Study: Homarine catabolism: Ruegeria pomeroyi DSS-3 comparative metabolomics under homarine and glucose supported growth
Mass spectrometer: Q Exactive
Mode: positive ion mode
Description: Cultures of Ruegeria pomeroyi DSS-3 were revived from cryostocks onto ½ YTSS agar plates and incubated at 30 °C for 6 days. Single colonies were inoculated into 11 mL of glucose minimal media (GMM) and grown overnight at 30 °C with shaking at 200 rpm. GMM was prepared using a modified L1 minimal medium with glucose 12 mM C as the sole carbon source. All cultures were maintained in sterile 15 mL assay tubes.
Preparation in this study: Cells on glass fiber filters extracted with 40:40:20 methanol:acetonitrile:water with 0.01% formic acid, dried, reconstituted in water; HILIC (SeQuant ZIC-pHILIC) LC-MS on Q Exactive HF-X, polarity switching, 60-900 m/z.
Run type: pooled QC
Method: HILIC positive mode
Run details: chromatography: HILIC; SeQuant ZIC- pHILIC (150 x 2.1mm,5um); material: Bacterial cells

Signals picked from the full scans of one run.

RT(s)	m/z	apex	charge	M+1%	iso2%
82	432.2369	1.2e5	-	-	-
82	473.2641	7.6e4	-	-	-
82	440.2859	4.9e4	-	-	-
82	360.2171	4.3e4	-	-	-
82	500.3442	4.1e4	-	-	-
82	354.2274	4.0e4	-	-	-
82	324.2170	3.7e4	-	-	-
82	139.1229	3.1e4	-	-	-
82	406.2595	3.1e4	-	-	-
82	293.2103	2.7e4	-	-	-
82	198.1275	2.5e4	-	-	-
83	426.1969	1.0e5	-	-	-
83	366.2843	9.1e4	-	-	-
83	287.2002	6.3e4	-	-	-
83	298.2008	4.4e4	-	-	-
83	198.1852	4.1e4	-	-	-
83	352.2323	1.4e5	-	-	-
83	410.2024	1.2e5	-	-	-
83	382.1701	9.8e4	-	-	-
83	246.1981	4.1e4	-	-	-
83	428.2850	3.5e4	-	-	-
83	67.0423	3.2e4	-	-	-
83	123.0805	2.9e4	-	-	-
83	84.0642	1.1e5	-	-	-
83	628.2804	8.6e4	-	-	-
83	289.1758	8.2e4	-	-	-
83	397.1466	7.5e4	-	-	-
83	502.3840	7.1e4	-	-	-
83	350.2318	6.0e4	-	-	-
83	630.2962	5.5e4	-	-	-
83	380.2426	4.0e4	-	-	-
83	251.1850	3.8e4	-	-	-
83	136.0214	3.7e4	-	-	-
83	111.0918	3.3e4	-	-	-
83	505.2383	3.3e4	-	-	-
83	101.0600	3.2e4	-	-	-
83	93.0451	3.1e4	-	-	-
83	360.1801	3.5e4	-	-	-
83	125.1073	3.3e4	-	-	-
83	265.1959	2.7e4	-	-	-
84	425.3105	8.1e4	-	-	-
84	346.2386	5.2e4	-	-	-
84	602.2998	5.2e4	-	-	-
84	331.1898	5.1e4	-	-	-
84	542.2795	4.5e4	-	-	-
84	517.2925	4.2e4	-	-	-
84	267.1954	4.0e4	-	-	-
84	269.2107	4.0e4	-	-	-
84	198.1488	4.0e4	-	-	-
84	382.2214	3.1e4	-	-	-
84	380.2044	3.0e4	-	-	-
84	333.1692	2.9e4	-	-	-
84	552.2630	2.5e4	-	-	-
84	347.1694	3.8e4	-	-	-
84	343.2954	3.7e4	-	-	-
84	504.3351	3.3e4	-	-	-
84	586.4148	2.6e4	-	-	-
84	272.1854	4.5e4	-	-	-
84	555.3119	3.6e4	-	-	-
84	531.2856	2.5e4	-	-	-
84	456.3168	9.1e4	-	-	-
84	318.2059	6.2e4	-	-	-
84	237.1847	5.5e4	-	-	-
84	322.2007	5.3e4	-	-	-
84	327.1590	5.1e4	-	-	-
84	376.2322	5.0e4	-	-	-
84	486.3271	4.4e4	-	-	-
84	303.1586	4.0e4	-	-	-
84	340.2112	3.4e4	-	-	-
84	179.1621	2.6e4	-	-	-
85	379.1708	4.6e4	-	-	-
85	273.1845	3.9e4	-	-	-
85	151.0964	3.3e4	-	-	-
85	368.2273	2.8e4	-	-	-
85	421.2262	2.8e4	-	-	-
85	255.1588	5.6e4	-	-	-
85	329.1741	4.7e4	-	-	-
85	315.1587	4.5e4	-	-	-
85	426.3417	4.5e4	-	-	-
85	279.1953	4.3e4	-	-	-
85	574.4143	2.6e4	-	-	-
85	532.2599	8.1e4	-	-	-
85	502.3583	4.4e4	-	-	-
85	404.2439	3.9e4	-	-	-
85	290.2688	3.6e4	-	-	-
85	171.1378	3.6e4	-	-	-
85	406.2440	3.0e4	-	-	-
85	97.0764	3.0e4	-	-	-
85	462.3229	2.8e4	-	-	-
85	380.1911	9.3e4	-	-	-
85	60.0581	5.5e4	-	-	-
85	192.1746	3.2e4	-	-	-
85	572.3291	3.1e4	-	-	-
85	152.0472	2.6e4	-	-	-
85	123.8056	2.4e4	-	-	-
86	420.2228	1.3e5	-	-	-
86	366.1760	1.1e5	-	-	-
86	332.2215	7.1e4	-	-	-
86	488.3422	4.4e4	-	-	-
86	368.2425	3.6e4	-	-	-
86	261.1846	3.1e4	-	-	-
86	420.2370	3.1e4	-	-	-
86	366.2014	6.1e4	-	-	-
86	228.0686	4.8e4	-	-	-
86	292.1904	4.3e4	-	-	-
86	69.0454	3.2e4	-	-	-
86	259.1328	2.7e4	-	-	-
86	330.2064	6.3e4	-	-	-
86	551.2697	3.8e4	-	-	-
86	352.2467	3.5e4	-	-	-
86	326.1283	3.4e4	-	-	-
86	351.2373	3.3e4	-	-	-
86	311.2323	2.7e4	-	-	-
86	85.0653	2.2e4	-	-	-
86	300.2167	7.2e4	-	-	-
86	277.1795	5.1e4	-	-	-
86	126.1026	4.2e4	-	-	-
86	136.0215	4.0e4	-	-	-
86	376.2473	3.6e4	-	-	-
86	301.1426	3.4e4	-	-	-
86	374.2325	3.4e4	-	-	-
86	312.2168	3.1e4	-	-	-
86	310.2010	3.0e4	-	-	-
86	353.2354	2.9e4	-	-	-
86	336.2530	2.3e4	-	-	-
87	285.1845	7.6e4	-	-	-
87	275.1274	7.6e4	-	-	-
87	336.2164	6.9e4	-	-	-
87	305.2108	6.4e4	-	-	-
87	375.1648	5.4e4	-	-	-
87	442.3007	4.3e4	-	-	-
87	274.2737	4.1e4	-	-	-
87	304.1899	3.8e4	-	-	-
87	380.2275	3.7e4	-	-	-
87	105.0701	3.2e4	-	-	-
87	279.1588	5.2e4	-	-	-
87	318.1910	4.4e4	-	-	-
87	396.2003	3.3e4	-	-	-
87	231.1222	3.2e4	-	-	-
87	362.2320	2.6e4	-	-	-
87	325.1251	1.4e5	-	-	-
87	410.2276	9.3e4	-	-	-
87	299.1639	6.0e4	-	-	-
87	283.1690	4.7e4	-	-	-
87	289.1431	3.5e4	-	-	-
87	334.2368	3.2e4	-	-	-
87	496.2932	3.1e4	-	-	-
87	306.1697	3.0e4	-	-	-
87	368.2060	2.8e4	-	-	-
87	279.1951	2.6e4	-	-	-
87	348.2162	7.2e4	-	-	-
87	291.1950	6.1e4	-	-	-
87	352.2111	5.3e4	-	-	-
87	360.2377	4.8e4	-	-	-
87	275.2004	4.7e4	-	-	-
87	288.2893	3.5e4	-	-	-
87	152.0472	3.1e4	-	-	-
87	422.2018	2.9e4	-	-	-
87	326.2068	2.8e4	-	-	-
87	326.1961	2.6e4	-	-	-
87	245.1536	2.4e4	-	-	-
87	458.3325	8.3e4	-	-	-
87	271.1689	8.2e4	-	-	-
87	315.1954	6.8e4	-	-	-
87	298.2008	6.1e4	-	-	-
87	589.2878	5.9e4	-	-	-
87	319.1900	5.6e4	-	-	-
87	406.2072	4.7e4	-	-	-
87	352.2685	4.5e4	-	-	-
87	404.2059	4.4e4	-	-	-
87	313.1793	4.3e4	-	-	-
87	323.2249	4.0e4	-	-	-
87	227.2003	3.9e4	-	-	-
87	195.1224	3.3e4	-	-	-
87	226.1798	3.2e4	-	-	-
87	269.2109	3.2e4	-	-	-
87	336.3262	2.9e4	-	-	-
87	436.2698	2.7e4	-	-	-
88	468.2429	5.0e4	-	-	-
88	404.2440	3.4e4	-	-	-
88	249.1482	3.3e4	-	-	-
88	233.1746	3.0e4	-	-	-
88	303.1949	8.8e4	-	-	-
88	258.2061	4.3e4	-	-	-
88	582.2750	3.3e4	-	-	-
88	272.2215	3.3e4	-	-	-
88	340.2113	3.2e4	-	-	-
88	261.1484	3.2e4	-	-	-
88	293.1742	2.9e4	-	-	-
88	111.0555	2.8e4	-	-	-
88	179.1622	2.3e4	-	-	-
88	354.2483	1.4e5	-	-	-
88	396.2589	8.0e4	-	-	-
88	91.0295	8.0e4	-	-	-
88	221.1536	4.5e4	-	-	-
88	471.2623	3.9e4	-	-	-
88	504.3361	3.9e4	-	-	-
88	310.1646	3.2e4	-	-	-
88	380.2424	2.9e4	-	-	-
89	340.2695	3.5e4	-	-	-
89	88.1126	2.8e4	-	-	-
89	287.1635	5.3e4	-	-	-
89	293.2105	2.8e4	-	-	-
89	394.2574	2.3e4	-	-	-
89	191.1276	3.4e4	-	-	-
89	284.1855	3.4e4	-	-	-
89	378.2274	3.2e4	-	-	-
89	294.2059	7.8e4	-	-	-
89	190.0497	7.6e4	-	-	-
89	255.1952	5.1e4	-	-	-
89	334.1858	4.8e4	-	-	-
89	247.1648	3.7e4	-	-	-
89	286.2372	3.7e4	-	-	-
89	233.1170	3.1e4	-	-	-
89	326.2428	2.8e4	-	-	-
90	366.2273	5.3e4	-	-	-
90	428.3219	5.3e4	-	-	-
90	531.2842	4.6e4	-	-	-
90	286.2010	3.0e4	-	-	-
90	343.2956	2.9e4	-	-	-
90	308.2061	1.5e5	-	-	-
90	308.1336	5.5e4	-	-	-
90	317.1745	5.2e4	-	-	-
90	275.1637	5.1e4	-	-	-
90	318.2169	4.6e4	-	-	-
90	488.3423	4.4e4	-	-	-
90	98.9845	4.1e4	-	-	-
90	500.3445	3.2e4	-	-	-
90	458.2950	3.2e4	-	-	-
90	471.3353	2.8e4	-	-	-
90	340.2224	2.8e4	-	-	-
90	307.1742	2.8e4	-	-	-
90	347.2425	2.7e4	-	-	-
90	151.0964	2.6e4	-	-	-
90	428.2853	6.0e4	-	-	-
90	340.2587	5.8e4	-	-	-
90	307.1536	4.8e4	-	-	-
90	313.1431	4.0e4	-	-	-
90	557.2991	3.8e4	-	-	-
90	267.1952	3.7e4	-	-	-
90	426.2327	6.9e4	-	-	-
90	347.1696	3.8e4	-	-	-
90	282.1699	2.4e4	-	-	-
91	336.1647	1.6e5	-	-	-
91	304.1466	8.6e4	-	-	-
91	336.2014	7.2e4	-	-	-
91	213.1483	6.0e4	-	-	-
91	414.3055	5.8e4	-	-	-
91	223.1690	5.4e4	-	-	-
91	474.3267	4.0e4	-	-	-
91	412.2541	3.8e4	-	-	-
91	307.1899	3.2e4	-	-	-
91	352.1962	1.2e5	-	-	-
91	382.2072	1.0e5	-	-	-
91	307.2109	9.7e4	-	-	-
91	100.0477	8.8e4	-	-	-
91	430.3006	5.2e4	-	-	-
91	235.1690	4.8e4	-	-	-
91	257.1533	4.8e4	-	-	-
91	171.1378	4.7e4	-	-	-
91	486.3274	4.2e4	-	-	-
91	119.0857	3.8e4	-	-	-
91	97.0400	3.6e4	-	-	-
91	125.1073	3.5e4	-	-	-
91	530.2795	1.3e5	-	-	-
91	400.2899	1.2e5	-	-	-
91	378.2118	7.0e4	-	-	-
91	159.0650	5.5e4	-	-	-
91	264.1802	5.2e4	-	-	-
91	369.2672	5.1e4	-	-	-
91	251.1639	4.6e4	-	-	-
91	472.3118	4.6e4	-	-	-
91	379.2075	4.3e4	-	-	-
91	569.3509	3.9e4	-	-	-
91	362.1804	3.6e4	-	-	-
91	365.2533	3.5e4	-	-	-
91	404.2812	3.4e4	-	-	-
91	280.2114	3.1e4	-	-	-
91	228.1493	1.5e5	-	-	-
91	398.2745	1.5e5	-	-	-
91	396.2228	9.0e4	-	-	-
91	64.0164	6.1e4	-	-	-
91	332.1860	6.0e4	-	-	-
91	121.1013	5.5e4	-	-	-
91	452.2120	5.1e4	-	-	-
91	444.3159	4.9e4	-	-	-
91	460.3109	4.2e4	-	-	-
91	219.1378	3.7e4	-	-	-
91	414.2691	3.7e4	-	-	-
91	293.1743	3.5e4	-	-	-
91	269.2110	3.3e4	-	-	-
91	139.1229	3.1e4	-	-	-
91	387.1792	3.0e4	-	-	-
91	231.1222	2.5e4	-	-	-
92	310.2216	1.1e5	-	-	-
92	301.1795	7.9e4	-	-	-
92	512.2701	7.8e4	-	-	-
92	386.3012	6.2e4	-	-	-
92	334.2007	5.6e4	-	-	-
92	381.2668	4.0e4	-	-	-
92	179.1622	3.7e4	-	-	-
92	382.2427	3.0e4	-	-	-
92	192.1746	2.9e4	-	-	-
92	346.2013	5.4e4	-	-	-
92	225.1482	4.5e4	-	-	-
92	370.2434	4.0e4	-	-	-
92	256.1903	2.8e4	-	-	-
92	243.1378	2.7e4	-	-	-
92	130.1590	1.1e5	-	-	-
92	291.1435	7.5e4	-	-	-
92	376.2132	5.9e4	-	-	-
92	272.1854	3.9e4	-	-	-
92	237.1482	3.4e4	-	-	-
92	412.1814	3.2e4	-	-	-
92	82.0531	3.0e4	-	-	-
92	334.1490	2.4e4	-	-	-
92	398.2386	6.4e4	-	-	-
92	340.1857	5.7e4	-	-	-
92	216.1593	5.1e4	-	-	-
92	488.3063	3.1e4	-	-	-
92	205.1222	3.1e4	-	-	-
92	197.1534	3.1e4	-	-	-
93	285.1481	6.3e4	-	-	-
93	356.2637	4.4e4	-	-	-
93	288.2894	3.4e4	-	-	-
93	258.1697	3.2e4	-	-	-
93	137.0960	3.0e4	-	-	-
93	223.0962	1.4e5	-	-	-
93	241.1795	4.9e4	-	-	-
93	370.2796	4.8e4	-	-	-
93	273.1845	4.4e4	-	-	-
93	193.1586	3.4e4	-	-	-
93	227.2003	3.2e4	-	-	-
93	318.1912	3.0e4	-	-	-
93	129.0659	2.8e4	-	-	-
93	101.0600	7.6e4	-	-	-
93	211.1691	5.0e4	-	-	-
93	233.1170	3.5e4	-	-	-
93	301.1427	2.8e4	-	-	-
93	91.0547	7.0e4	-	-	-
93	249.1847	4.7e4	-	-	-
93	304.1899	3.4e4	-	-	-
93	114.0664	3.2e4	-	-	-
93	440.2116	3.1e4	-	-	-
93	382.2209	2.8e4	-	-	-
94	273.1482	5.1e4	-	-	-
94	424.2170	4.2e4	-	-	-
94	261.1482	3.3e4	-	-	-
94	179.1065	3.0e4	-	-	-
94	518.3531	2.7e4	-	-	-
94	572.3057	2.7e4	-	-	-
94	394.2207	2.6e4	-	-	-
94	96.0811	2.3e4	-	-	-
94	412.2179	2.3e4	-	-	-
94	340.2325	1.5e5	-	-	-
94	195.1378	1.3e5	-	-	-
94	95.0244	1.2e5	-	-	-
94	289.2005	1.0e5	-	-	-
94	62.0607	9.5e4	-	-	-
94	288.1518	7.9e4	-	-	-
94	327.2565	6.7e4	-	-	-
94	249.1482	4.8e4	-	-	-
94	386.2744	4.7e4	-	-	-
94	202.1436	4.3e4	-	-	-
94	532.2951	4.0e4	-	-	-
94	246.1698	3.8e4	-	-	-
94	259.1473	3.5e4	-	-	-
94	233.1745	3.2e4	-	-	-
94	117.0912	3.2e4	-	-	-
94	360.1809	2.5e4	-	-	-
94	404.2435	2.4e4	-	-	-
94	164.1433	1.4e5	-	-	-
94	293.1380	1.3e5	-	-	-
94	354.2121	7.6e4	-	-	-
94	239.1279	6.9e4	-	-	-
94	394.2075	6.0e4	-	-	-
94	253.1795	4.6e4	-	-	-
94	186.1487	3.2e4	-	-	-
94	279.1953	3.1e4	-	-	-
94	340.2114	3.0e4	-	-	-
94	307.1742	2.7e4	-	-	-
94	228.1592	2.4e4	-	-	-
94	231.1588	6.5e4	-	-	-
94	230.2112	4.5e4	-	-	-
94	318.1546	4.5e4	-	-	-
94	316.1896	4.3e4	-	-	-
94	242.1749	4.0e4	-	-	-
94	310.1645	3.5e4	-	-	-
94	255.1585	2.6e4	-	-	-
94	536.1644	2.6e4	-	-	-
94	88.0510	2.4e4	-	-	-
94	177.0544	1.4e5	-	-	-
94	269.1534	5.3e4	-	-	-
94	211.1327	4.9e4	-	-	-
94	368.1910	3.1e4	-	-	-
94	199.1692	3.0e4	-	-	-
94	312.2166	2.2e4	-	-	-
95	346.2218	7.1e4	-	-	-
95	444.2798	4.2e4	-	-	-
95	192.1381	4.0e4	-	-	-
